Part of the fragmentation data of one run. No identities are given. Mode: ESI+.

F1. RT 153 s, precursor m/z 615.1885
    301.0713 13
    337.1053 100
    338.1042 16
    339.1063 6

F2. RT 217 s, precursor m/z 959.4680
    183.1486 12
    184.1553 6
    189.1258 8
    211.1431 26
    286.1752 100
    287.1784 17
    385.2471 7
    858.6591 6
    858.9035 5

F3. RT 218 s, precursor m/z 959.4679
    86.0935 4
    183.1478 22
    189.1204 7
    211.1430 32
    286.1757 100
    287.1792 14
    288.1863 5
    337.1030 5
    385.2404 10
    858.3936 9
    858.6562 5
    858.9117 8
    887.9269 5

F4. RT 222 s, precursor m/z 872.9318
    129.1043 10
    136.1159 5
    145.0607 5
    157.1322 44
    157.1709 6
    158.1398 10
    167.0596 5
    183.1500 38
    189.1214 24
    195.1104 7
    199.0730 6
    211.1430 36
    244.0938 9
    258.1441 7
    286.1740 100
    287.1783 15
    365.2058 6
    368.1515 8
    376.9580 6
    385.2452 15
    428.2194 10
    429.2120 9
    486.3171 7
    501.9418 7
    521.8002 7
    534.7502 6
    573.9994 5
    622.0461 10
    629.0953 12
    714.4177 6
    816.4523 6
    841.1222 6
    841.7622 6

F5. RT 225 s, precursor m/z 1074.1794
    183.1481 19
    190.1417 6
    227.0621 6
    270.1028 6
    286.1755 100
    286.2286 6
    287.1783 16
    385.2421 11
    399.1631 5
    507.2057 6
    614.7587 5
    629.0302 6
    642.9025 5
    644.9831 6
    693.5096 5
    715.7400 6
    730.3021 7
    744.9972 6
    798.3635 9
    802.4214 5
    845.3960 11
    867.9044 6
    868.7220 7
    889.5848 5
    896.7417 7
    897.0974 6
    908.3966 7
    908.6730 6
    939.7654 7
    940.1176 9
    940.4354 11
    946.1096 11
    946.4652 7
    970.1383 7
    979.4648 6
    1034.5397 5

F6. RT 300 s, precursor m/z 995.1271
    110.0722 28
    169.1367 18
    183.1502 34
    197.1293 19
    198.1234 35
    211.1413 37
    217.1331 12
    218.1354 12
    226.1173 100
    227.1108 19
    233.1305 15
    243.1458 13
    245.1325 15
    257.1234 13
    260.1117 12
    309.1529 31
    323.1695 28
    325.1846 14
    340.2036 16
    354.1685 13
    366.1388 14
    387.2004 13
    396.2226 20
    410.2364 17
    432.2308 12
    436.2525 30
    453.2401 29
    465.2102 13
    493.2787 12
    523.3160 17
    566.3292 15
    624.3838 14
    629.3260 16
    677.3973 14
    716.3629 16
    862.4808 12

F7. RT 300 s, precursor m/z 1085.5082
    84.0452 16
    115.0879 33
    120.0811 15
    129.1002 15
    136.0730 27
    169.1328 20
    183.1473 50
    197.1322 19
    211.1434 48
    217.1293 20
    226.1166 100
    227.1026 14
    233.1280 15
    268.1671 20
    282.1786 16
    318.1450 28
    323.1664 20
    323.1850 18
    340.1725 16
    354.1813 22
    392.2335 15
    410.2438 21
    422.2411 24
    436.2537 26
    453.2415 22
    460.2319 15
    470.2427 20
    487.2655 17
    507.2295 17
    511.2881 17
    578.3145 15
    600.2825 15
    625.3724 22
    677.3913 22
    716.3688 18
    889.5587 23

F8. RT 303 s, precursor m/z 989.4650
    110.0702 21
    129.0996 12
    169.1347 12
    183.1501 65
    198.1194 25
    211.1445 55
    217.1350 18
    226.1180 100
    226.1510 17
    261.1248 16
    268.1636 13
    323.1741 19
    324.2234 12
    327.1657 20
    339.2029 17
    342.1814 12
    356.1844 14
    436.2499 31
    444.2355 15
    452.2901 13
    453.2558 15
    493.2743 17
    507.2218 12
    511.2868 26
    565.3066 13
    575.3309 17
    598.3000 20
    624.3680 26
    625.3688 15
    626.3590 13
    640.3762 17
    648.3845 13
    663.4197 16
    753.4305 14
    754.4300 13
    862.4819 19

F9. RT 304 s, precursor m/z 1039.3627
    101.0689 13
    110.0727 16
    136.0752 12
    183.1484 58
    185.0915 13
    197.1294 22
    198.1230 27
    211.1417 59
    212.1486 20
    217.1298 20
    226.1167 100
    226.1519 12
    233.1252 20
    245.1295 13
    282.1805 19
    323.1714 20
    340.1610 13
    354.1766 15
    367.2314 18
    410.2377 25
    436.2546 28
    453.2543 24
    465.2226 12
    473.2478 14
    487.3025 14
    500.2850 21
    507.2155 12
    511.2931 16
    566.3265 16
    578.3013 13
    578.3176 16
    579.3148 14
    629.3284 13
    716.3568 17
    776.4730 18
    788.4274 14

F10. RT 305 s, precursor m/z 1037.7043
    115.0878 18
    120.0814 15
    129.1030 13
    169.1307 12
    183.1487 23
    197.1274 14
    198.1240 16
    209.0942 16
    211.1446 52
    217.1324 26
    226.1177 100
    226.1531 15
    227.1170 23
    245.1284 12
    261.1201 13
    268.1668 17
    324.2311 24
    325.1852 16
    337.1428 11
    340.1588 21
    367.2318 17
    408.2574 13
    410.2393 16
    426.2369 12
    436.2566 26
    448.2314 11
    453.2442 22
    454.2526 12
    465.2109 24
    466.2382 14
    470.2431 12
    511.2839 17
    512.2972 15
    578.3116 19
    624.3705 13
    946.5526 14

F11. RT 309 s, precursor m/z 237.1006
    98.0000 4
    104.9845 3
    121.0622 3
    123.0820 3
    155.0898 3
    165.0072 3
    175.0332 4
    178.1207 6
    179.0189 3
    183.0700 21
    201.0826 15
    202.0885 7
    217.0865 3
    219.0020 3
    219.0896 39
    237.1000 100

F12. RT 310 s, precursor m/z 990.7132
    101.0696 12
    129.1014 13
    159.0886 14
    169.1322 24
    183.1473 41
    185.0931 13
    198.1248 21
    205.1163 11
    211.1397 30
    226.1192 100
    233.1250 11
    257.1218 10
    280.1608 13
    323.1767 19
    354.1737 21
    356.1913 11
    365.1927 15
    388.1677 10
    436.2186 13
    436.2558 41
    448.2408 11
    453.2497 17
    456.7750 17
    507.2224 22
    511.2986 17
    565.3208 13
    572.8198 11
    580.3349 11
    598.3001 12
    624.3734 22
    640.3785 19
    641.3698 15
    663.4165 11
    873.5493 11
    903.0108 11
    983.8078 11

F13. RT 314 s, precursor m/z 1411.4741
    84.0797 18
    86.0974 15
    120.0820 14
    129.1005 72
    136.0744 31
    183.1449 19
    199.1085 13
    201.1247 19
    240.1392 13
    244.0967 15
    1406.5861 16
    1406.7068 17
    1406.7811 13
    1406.9988 21
    1407.1965 19
    1407.3075 17
    1407.4402 14
    1407.5100 13
    1407.5917 14
    1407.6901 52
    1407.7760 43
    1407.8975 52
    1407.9746 45
    1408.0862 41
    1408.1943 100
    1408.2693 63
    1408.3525 45
    1408.4973 52
    1408.5820 33
    1408.6832 34
    1408.8884 16
    1409.3405 14
    1409.5194 14
    1409.6161 15
    1409.7777 13
    1411.4883 15

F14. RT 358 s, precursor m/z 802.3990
    106.0640 8
    108.0823 4
    124.0768 5
    134.0622 10
    140.0800 8
    152.0720 17
    170.0798 5
    220.0376 17
    250.0466 7
    294.0703 5
    337.2750 100
    338.2751 25
    339.2813 8
    350.1476 4
    368.1535 8
    412.1872 5
    478.2843 8
    538.2940 22
    539.2938 10
    556.3035 94
    557.3015 31
    558.2969 11
    568.3037 6
    586.3121 21
    587.3251 5
    588.3142 7
    604.3160 10
    605.3323 8
    659.6612 4
    766.3868 11
    802.3961 8

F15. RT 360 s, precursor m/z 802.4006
    85.0312 4
    85.0945 5
    122.0571 5
    136.0760 4
    140.0697 13
    152.0708 23
    188.0875 10
    220.0322 7
    263.2331 5
    294.0741 7
    294.1263 5
    309.1981 4
    337.2719 100
    338.2763 26
    350.1430 5
    431.5016 4
    478.2508 4
    480.2337 4
    511.4750 4
    538.2928 38
    539.2853 9
    556.3032 60
    557.3104 33
    558.3115 7
    568.3102 4
    586.3110 13
    587.3149 6
    604.3393 7
    766.3644 5
    766.4007 6

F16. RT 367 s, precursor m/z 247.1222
    123.1008 11
    179.0193 9
    200.9781 8
    203.0148 10
    211.0964 8
    229.1142 52
    229.1434 9
    230.1096 19
    247.1200 100

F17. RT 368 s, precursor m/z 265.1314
    211.1003 19
    212.0999 3
    229.1107 19
    230.1170 5
    247.1219 72
    248.1242 7
    265.1315 100

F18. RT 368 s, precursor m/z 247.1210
    97.9966 18
    146.9974 18
    158.9720 16
    160.0885 21
    165.0092 16
    181.0511 17
    199.0665 21
    211.0979 85
    229.1081 46
    229.9646 16
    230.1328 20
    247.1229 100

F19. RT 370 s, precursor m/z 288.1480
    96.9976 8
    112.9683 8
    123.1317 5
    125.0594 5
    137.0071 5
    151.1141 7
    153.0167 8
    155.0449 7
    165.0010 8
    185.0281 5
    187.9708 5
    211.0637 6
    211.1038 10
    214.0317 5
    219.0168 5
    221.0643 6
    223.0391 6
    229.1127 13
    247.1207 31
    247.2305 7
    248.1200 5
    248.9580 5
    265.1311 100
    265.1972 5
    266.1380 6
    269.1220 9
    283.1467 8

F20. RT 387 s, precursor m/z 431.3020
    95.0844 6
    103.0240 8
    109.1038 8
    112.0274 17
    112.9877 4
    131.0012 26
    149.0110 40
    167.0233 49
    183.1730 9
    185.0310 6
    203.1102 35
    205.0342 6
    223.0483 100
    224.0535 7
    239.1317 19
    257.1410 18
    257.2107 12
    258.1473 6
    275.1535 73
    276.1578 12
    293.1623 37
    294.1946 41
    294.6946 9
    295.1930 5
    311.1736 5
    313.1653 5
    331.1801 60
    332.1804 10
    349.1896 63
    350.1940 11

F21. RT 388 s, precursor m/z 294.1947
    78.9700 4
    95.0868 12
    97.1023 4
    98.9722 6
    109.1018 4
    112.9913 10
    131.0014 51
    133.0036 6
    149.0112 40
    167.0211 42
    168.0180 6
    175.1160 4
    183.1718 10
    185.0299 6
    201.1829 8
    223.0480 35
    224.0511 6
    239.1340 31
    240.1319 5
    257.1448 34
    258.1451 6
    275.1516 100
    276.1558 18
    277.1549 4
    279.1466 7

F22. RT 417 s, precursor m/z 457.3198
    239.1321 11
    257.1420 27
    275.1529 100
    276.1573 15
    277.1855 7
    293.1630 48
    294.1637 7
    311.1759 5

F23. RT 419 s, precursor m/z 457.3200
    239.1315 12
    257.1418 20
    275.1523 100
    276.1561 14
    277.1833 8
    293.1647 47
    311.1714 5

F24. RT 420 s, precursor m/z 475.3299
    239.1294 7
    257.1492 13
    275.1516 100
    276.1562 16
    277.1597 5
    293.1639 46
    294.1639 6
    311.1716 14
    329.1963 4
    457.3240 6

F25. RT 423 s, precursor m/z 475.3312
    239.1333 13
    257.1421 17
    258.1530 8
    275.1527 100
    276.1563 8
    293.1658 42
    294.1757 9
    311.1784 5

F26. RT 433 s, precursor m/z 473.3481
    112.0271 15
    131.0011 18
    149.0123 19
    167.0214 27
    211.2071 5
    217.1263 49
    218.1282 5
    223.0496 78
    224.0524 8
    226.1315 7
    267.1621 16
    285.1750 28
    285.2422 13
    286.1765 6
    303.1842 100
    304.1878 11
    321.1959 12
    322.2259 38
    322.7295 18
    323.2318 5
    341.1998 4
    359.2110 47
    360.2133 12
    377.2198 43
    378.2257 7

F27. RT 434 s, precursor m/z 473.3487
    109.1022 5
    112.0281 16
    130.9987 15
    132.0067 4
    149.0115 17
    153.0047 6
    167.0217 45
    185.0339 6
    211.2058 12
    217.1255 44
    223.0479 100
    224.0595 6
    226.1339 8
    267.1618 31
    285.1735 42
    285.2445 16
    286.2461 8
    303.1826 100
    304.1872 15
    321.1927 21
    322.2264 55
    322.7272 19
    323.2304 6
    359.2111 70
    360.2121 13
    377.2218 54
    378.2216 10
    433.2416 5
    473.3439 9

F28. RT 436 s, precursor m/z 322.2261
    116.9871 4
    131.0017 18
    149.0119 18
    151.0226 6
    153.0100 4
    167.0222 23
    223.0516 17
    224.0508 4
    267.1630 14
    285.1762 21
    286.1804 7
    303.1844 100
    304.1840 21
    305.1916 6

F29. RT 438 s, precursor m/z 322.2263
    112.9940 12
    113.0239 6
    121.9509 6
    131.0004 33
    134.9995 5
    149.0110 35
    149.0372 5
    151.1536 5
    152.0242 5
    163.0028 5
    167.0216 60
    174.0066 5
    184.8305 6
    185.0412 5
    186.0163 5
    199.1301 5
    223.0457 17
    224.0647 5
    227.0457 5
    237.0526 5
    241.1086 5
    262.1700 6
    267.1608 17
    268.1784 5
    270.0721 6
    275.1507 5
    285.1705 19
    286.1718 6
    287.1747 5
    295.1005 5
    297.1654 5
    301.1725 8
    302.1762 8
    303.1868 100
    304.1887 17
    307.1804 6

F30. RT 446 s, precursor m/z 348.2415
    95.0880 12
    97.1097 8
    109.1054 7
    113.0952 8
    121.1022 8
    123.1199 7
    125.0953 6
    135.1170 15
    139.1122 6
    141.1322 7
    149.0114 26
    167.0215 17
    167.1509 7
    168.0462 5
    171.0314 5
    174.9867 6
    194.9084 7
    219.2129 9
    223.0453 20
    231.0071 6
    234.9944 6
    237.2231 15
    259.1215 6
    273.1636 6
    283.0241 6
    293.1765 34
    294.1855 18
    311.1895 100
    311.2613 14
    312.1990 25
    312.2581 9
    315.1778 8
    329.2006 93
    330.1973 13
    335.2002 5
    340.0487 5

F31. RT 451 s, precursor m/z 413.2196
    124.9970 9
    136.9294 5
    149.0129 5
    149.0663 4
    162.9887 8
    167.0159 5
    175.0664 5
    179.0368 6
    184.0754 12
    202.0754 5
    216.9804 8
    233.1173 4
    248.9443 6
    251.1762 5
    259.1912 4
    272.0723 5
    291.9797 7
    293.1758 44
    294.1848 8
    303.1806 6
    311.1902 100
    312.1930 5
    312.2131 8
    321.1884 6
    329.2008 96
    330.1994 9
    337.2071 9
    338.2111 6
    348.0555 5
    355.2192 6
    356.2126 7
    367.2285 5
    368.2157 5
    374.2294 5
    378.8060 4
    395.3635 4

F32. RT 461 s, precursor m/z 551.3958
    123.1144 9
    131.0007 14
    149.0103 42
    149.1334 11
    151.1481 9
    163.1440 8
    167.0237 37
    175.1476 17
    185.0329 7
    195.0874 8
    197.1175 61
    206.1214 17
    207.1222 6
    215.0955 6
    243.1433 15
    249.0303 6
    263.2354 35
    319.1902 36
    320.1994 21
    337.2032 100
    337.2791 23
    338.2072 27
    339.2113 12
    355.2140 33
    356.2206 8
    374.2557 73
    374.7614 37
    375.2188 6
    375.2594 13
    376.2488 8
    393.2335 15
    393.7350 6
    395.2359 9
    404.3066 5
    446.2428 6
    506.3574 7

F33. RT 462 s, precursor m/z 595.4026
    317.1770 63
    318.1805 13
    335.1892 100
    336.1925 18

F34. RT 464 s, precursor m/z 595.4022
    317.1777 78
    318.1780 9
    335.1894 100
    336.1909 19

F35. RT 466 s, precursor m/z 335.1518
    95.0873 12
    116.9840 8
    128.9866 10
    130.9982 19
    132.9914 11
    140.9836 17
    142.9782 13
    149.0082 21
    150.0643 9
    153.9910 9
    155.0140 8
    155.9849 8
    156.9794 13
    157.0141 10
    159.0179 11
    163.0036 12
    165.0032 11
    166.9970 17
    167.0221 9
    169.0114 17
    171.0158 9
    174.9936 18
    177.0217 8
    185.0131 9
    186.9992 10
    189.0042 37
    189.0454 9
    191.0016 16
    205.0486 8
    209.0118 8
    210.9933 8
    257.1034 10
    296.1064 8
    317.1772 100
    318.1785 25
    329.1126 9

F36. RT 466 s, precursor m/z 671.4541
    317.1778 61
    318.1804 9
    319.1929 7
    335.1888 100
    336.1941 13
    337.2029 44
    338.2073 9
    355.2160 10
    393.2301 7

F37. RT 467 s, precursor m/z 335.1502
    105.0352 7
    109.0998 10
    130.9999 12
    132.0042 7
    132.9728 7
    139.0034 10
    140.9844 30
    142.9796 7
    142.9991 12
    146.9939 12
    149.0114 10
    150.0637 18
    152.9945 13
    155.9870 8
    156.9868 8
    157.0175 17
    158.9936 9
    163.0254 7
    169.0134 13
    170.9946 15
    172.9944 7
    174.9886 17
    176.9875 9
    180.9775 9
    184.9869 7
    185.0097 16
    186.9851 11
    189.0057 21
    201.0030 15
    221.0188 7
    225.0432 10
    227.0401 11
    317.1775 100
    318.1816 16
    329.1266 7
    333.1519 11

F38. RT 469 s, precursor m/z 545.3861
    193.0517 5
    304.0463 4
    317.1777 73
    318.1828 15
    335.1884 100
    336.1928 20
    337.2060 13
    353.2715 4
    528.4734 5

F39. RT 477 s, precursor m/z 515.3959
    95.0853 11
    109.1022 6
    112.0281 27
    123.1184 4
    131.0019 20
    149.0112 11
    167.0221 27
    223.0481 69
    231.1423 54
    232.1445 5
    239.2365 8
    295.1939 18
    313.2044 46
    313.2717 9
    314.2144 4
    314.2757 5
    331.2150 100
    332.2169 12
    333.2190 4
    349.2282 12
    350.2561 66
    350.7616 19
    351.2643 6
    369.2273 5
    387.2413 65
    388.2412 12
    405.2522 33
    406.2614 9

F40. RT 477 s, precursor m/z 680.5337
    231.1418 8
    350.2568 31
    350.7588 11
    353.2659 100
    354.2684 8

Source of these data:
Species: Homo sapiens
Mass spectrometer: maXis
Clinical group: healthy
Method: positive ESI, C18 RP-UPLC, maXis Impact, 5 uL injection
Material: breast milk
Extract: methanol-water (4:1)
Keywords: breast milk, GNPS, SEED CMI
